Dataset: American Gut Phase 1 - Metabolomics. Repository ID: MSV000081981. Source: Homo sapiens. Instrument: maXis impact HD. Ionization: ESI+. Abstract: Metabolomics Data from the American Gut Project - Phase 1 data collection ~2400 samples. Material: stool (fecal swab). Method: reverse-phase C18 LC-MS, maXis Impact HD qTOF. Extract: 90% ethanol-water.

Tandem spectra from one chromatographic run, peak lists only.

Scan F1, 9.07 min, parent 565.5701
565.5634=999
563.4325=63
563.3724=112
563.3162=62
562.3320=77
537.1786=60
524.2620=52
329.3535=65
327.3388=233
311.3155=91
310.3106=839
310.2632=62
309.3246=156
300.3164=103
299.3112=358
299.2816=53
285.8381=56
283.2839=214
282.2813=866
281.2887=94
277.2701=53
233.1703=80
233.0475=57
215.1612=49
212.1378=49
175.1344=55
137.1102=52
117.0920=93

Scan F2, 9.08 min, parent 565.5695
565.5648=999
563.3743=85
563.3143=29
516.3541=31
435.3609=31
384.0031=23
328.3416=26
327.3363=127
311.3088=160
310.3120=363
309.6655=25
309.3248=109
300.3126=36
299.3055=160
291.2109=36
283.2773=52
282.2798=522
281.2942=92
233.1722=39
226.9568=23
190.1001=27
175.1311=62
137.1061=62
118.0966=23
117.0892=107
115.0734=45
98.9813=22
89.0625=22

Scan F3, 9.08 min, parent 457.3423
457.3398=999
455.8361=95
455.4001=54
455.3395=173
454.3391=49
438.4232=65
416.7185=54
373.7934=43
330.1320=49
315.1866=68
314.2790=70
311.1298=79
291.1100=89
289.1484=65
288.9340=49
286.2717=60
216.0380=62
205.1079=51
193.1226=65
191.1050=65
187.1060=62
149.0911=49
117.0907=70
90.9757=54
80.9465=76

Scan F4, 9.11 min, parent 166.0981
166.0975=999
149.0938=30
149.0756=19
125.0844=52
124.0862=480
84.0453=25
81.0451=16

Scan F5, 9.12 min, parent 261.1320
261.1298=999
259.1706=47
218.8834=41
211.9385=51
193.1318=54
176.0966=43
174.1053=72
145.1022=70
135.0752=66

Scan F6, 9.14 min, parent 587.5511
587.5482=999
586.0471=130
585.4614=22
585.2495=21
567.2542=21
558.9963=34
558.0145=93
475.9986=24
393.9783=28
390.2664=21
310.2078=24
302.6997=20
301.1944=20
291.2074=35
287.9453=20
278.2826=21
267.1803=23
233.1725=69
204.1533=85
194.0154=24
177.1151=37
175.1341=158
152.0297=21
146.1113=27
135.1044=28
117.0909=165
101.0906=20
87.0448=27

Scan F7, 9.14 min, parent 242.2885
242.2851=999
206.1240=20
185.1023=26
162.0596=36
148.1071=33
122.0861=24
86.1042=25
85.1023=60

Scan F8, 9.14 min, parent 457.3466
457.3452=999
455.4321=33
455.3927=40
373.7080=38
317.0961=46
303.0950=63
289.0714=38
286.9770=36
285.0721=33
261.2537=44
229.9436=33
159.0653=52
153.1279=67
120.9864=52
117.0918=63
80.9467=46

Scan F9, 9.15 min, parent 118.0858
118.0870=999
117.9810=53
117.1042=100

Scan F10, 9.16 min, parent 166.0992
166.0989=833
148.0860=72
125.0912=156
125.0732=158
124.0872=999
84.0469=38
83.0604=42

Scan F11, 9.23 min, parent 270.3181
270.3152=999
254.0399=93
251.9367=103
231.1291=186
230.1355=90
229.1375=86
229.0996=103
124.0847=110
107.0627=76
84.0810=129

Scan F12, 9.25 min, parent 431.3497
429.3238=223
413.3570=72
413.2689=72
348.9987=61
301.1016=48
281.0681=56
275.1716=88
267.1732=50
239.1496=48
234.1590=48
207.1369=56
205.1172=48
193.0833=66
188.0818=53
176.0199=58
175.1026=50
168.0713=93
167.0766=61
166.0945=66
165.0889=64
165.0579=88
139.0732=77
116.9953=122
100.8638=64
98.9839=999
97.1007=109
80.9728=135
77.0088=77

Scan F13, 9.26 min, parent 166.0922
148.0866=90
125.0875=72
125.0727=69
124.0866=999
84.0449=58
83.0613=56

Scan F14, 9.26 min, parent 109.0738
109.1036=46
109.0759=999
108.2323=87
108.0816=139

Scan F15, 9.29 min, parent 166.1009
166.0974=999
148.0895=28
125.0911=20
125.0744=25
124.0871=585
84.0452=61

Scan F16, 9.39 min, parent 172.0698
172.0720=231
132.0600=43
130.0618=999
129.0828=48

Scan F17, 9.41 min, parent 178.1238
178.1242=999
163.0451=43
157.0565=33
149.1035=45
137.0936=53
137.0691=47
136.0751=63
119.0468=92
91.0541=130

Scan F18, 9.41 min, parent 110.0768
97.0090=999
96.0349=566

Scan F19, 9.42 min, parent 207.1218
207.1250=999
205.1410=35
190.0957=28
185.2246=23
185.2045=40
166.0977=205
165.1131=418
161.1048=24
150.0664=106
149.0703=34
148.0892=273
141.0637=39
138.0696=45
124.0854=145
118.0668=40
83.0624=37

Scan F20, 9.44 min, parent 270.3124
252.1029=413
240.1282=500
230.1498=999
230.0932=673
211.0448=630
189.1198=391
147.0585=565
139.0881=543
136.0855=478
85.1021=738

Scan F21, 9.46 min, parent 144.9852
131.9594=285
121.9670=999
118.9832=39
104.0444=425
103.9548=111
102.0661=65
98.0639=92
87.0200=68
85.0389=68

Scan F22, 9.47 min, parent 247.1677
247.1675=113
206.1386=54
205.1023=51
191.0757=35
179.0303=35
161.0680=34
125.0879=101
124.0867=999
80.9490=89

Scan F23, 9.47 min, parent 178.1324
162.1010=442
151.1243=423
148.0893=557
119.0490=999
99.0730=538
92.0596=634
91.0554=980

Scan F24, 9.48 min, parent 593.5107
593.5104=999
591.4111=102
591.3701=205
590.3982=205
590.3657=140
581.4158=90
577.5545=245
576.5760=515
574.3598=99
573.5507=109
559.5953=143
556.4022=105
531.5233=136
527.4135=130
431.1093=112
425.1888=84
396.9324=84
310.3195=192
285.2962=112
282.2803=124
265.2745=192
264.2655=369
236.2405=171
236.1835=93
193.2055=90
175.1289=99
161.0926=99
92.9949=84

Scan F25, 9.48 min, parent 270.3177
270.3138=999
252.1274=61
230.1385=303
229.1181=66
211.0423=54
165.0764=73
117.0718=51
101.0703=117

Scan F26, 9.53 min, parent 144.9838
144.9815=258
137.8399=66
132.9661=70
131.9628=347
129.0271=83
128.0720=41
121.9667=999
104.0462=177
102.0709=46
101.0664=36
87.0197=42
85.0382=44

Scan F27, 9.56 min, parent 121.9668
121.9661=999
95.0603=185
83.1101=268
83.0621=227

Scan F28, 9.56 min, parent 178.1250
178.1225=999
154.0883=34
152.0468=53
139.1227=46
138.0990=71
136.0902=67
125.0820=38
124.0899=38
119.0493=71

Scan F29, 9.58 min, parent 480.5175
480.5171=999
478.3096=37
478.0330=45
436.9910=34
432.8653=59
381.3371=50
312.3329=41
312.0223=68
311.2932=37
285.2909=45
284.2935=121
278.0504=54
273.1198=55
257.2654=41
256.2575=48
242.2779=45
228.2308=43
226.9480=45
215.1803=39
184.8852=30
133.0863=36
130.1222=55
125.0973=59
124.9398=29
123.0387=39
89.0586=43
87.0436=66

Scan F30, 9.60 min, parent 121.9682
122.0996=516
122.0694=348
121.9654=999
121.0720=135

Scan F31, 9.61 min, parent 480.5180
480.5133=999
478.5048=20
478.4704=17
477.9095=19
433.3864=20
423.1167=29
411.3163=17
400.3228=17
371.1111=19
315.1367=26
311.1386=26
300.9461=26
287.2662=24
284.7418=20
284.3011=17
283.1699=31
256.2678=39
230.2310=29
229.2354=19
228.2273=27
226.9348=21
223.0655=22
148.0425=24
117.1103=26
87.0480=32

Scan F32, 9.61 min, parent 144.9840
144.9812=397
131.9614=405
122.9650=32
121.9673=999
104.0448=175
86.0350=44
85.0397=90
80.9401=32

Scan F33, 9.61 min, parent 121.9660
122.0967=999
122.0625=137
121.9640=380
121.0726=279

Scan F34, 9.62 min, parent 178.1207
178.1246=999
160.0398=80
154.0995=94
150.1001=52
149.0822=71
138.1010=64
137.0715=64
132.0682=76
122.0586=45
119.0497=99
109.0696=73
91.0565=64
84.0538=87

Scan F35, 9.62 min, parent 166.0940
166.0974=999
148.0861=62
125.0896=45
125.0689=55
124.0876=759
84.0450=28

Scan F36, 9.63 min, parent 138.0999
138.1009=999
122.0919=50
121.0742=65
121.0412=102
111.0925=78
109.0774=105
96.0821=81

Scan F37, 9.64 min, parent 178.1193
178.1230=999
150.1125=110
148.0564=100
138.1272=59
138.0992=73
138.0673=86
128.9232=127
123.0905=86
121.0782=54
120.0554=67
119.0471=110
97.0779=59
91.0540=145

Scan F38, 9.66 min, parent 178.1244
178.1224=999
163.1161=24
161.1094=25
152.1177=60
137.1055=26
125.0725=25
124.0646=28
121.0688=79
120.0620=39
119.0485=155

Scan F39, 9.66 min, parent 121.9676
121.9654=999
107.0693=273
83.0593=254

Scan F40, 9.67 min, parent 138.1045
121.0386=542
110.0708=571
97.0749=999
96.0545=742

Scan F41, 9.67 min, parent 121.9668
121.9661=999
120.0858=301
113.9651=396
95.0586=207

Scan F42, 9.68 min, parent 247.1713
245.1140=39
206.1404=69
166.1199=36
148.0864=115
147.0890=34
125.0863=128
124.0868=999
109.0753=30

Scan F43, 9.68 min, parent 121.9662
121.9654=999
105.0709=217
103.9607=156
96.0651=131

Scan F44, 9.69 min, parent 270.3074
254.2446=631
231.1115=350
230.1385=999
169.0746=386
159.0655=456
155.1855=456
152.0593=403
85.1000=544

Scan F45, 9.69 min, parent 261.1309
261.1303=999
244.1142=32
243.1384=87
217.1325=82
204.1332=35
202.0932=50
83.0620=45

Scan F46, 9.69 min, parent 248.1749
232.0972=54
230.1106=33
206.1382=47
205.1231=50
205.0723=33
189.1133=43
165.1079=43
148.0061=60
147.1194=48
125.0941=33
124.0868=999
124.0597=135
121.0991=36
83.0602=35

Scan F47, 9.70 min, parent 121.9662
121.9660=999
106.0632=118
82.0650=79

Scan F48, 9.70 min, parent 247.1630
247.1633=131
228.2375=37
207.1377=32
206.1429=107
189.1161=64
163.1319=56
150.1079=37
148.0864=111
134.0932=37
125.0876=104
125.0712=42
124.0863=999
124.0350=32
105.0655=38
93.9736=46
80.9472=46

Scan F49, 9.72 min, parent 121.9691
121.9657=999
108.0655=322
105.0707=204
83.0589=419

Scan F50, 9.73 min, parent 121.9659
121.9658=999
96.0681=259

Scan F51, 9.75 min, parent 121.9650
121.9668=999
95.0605=115
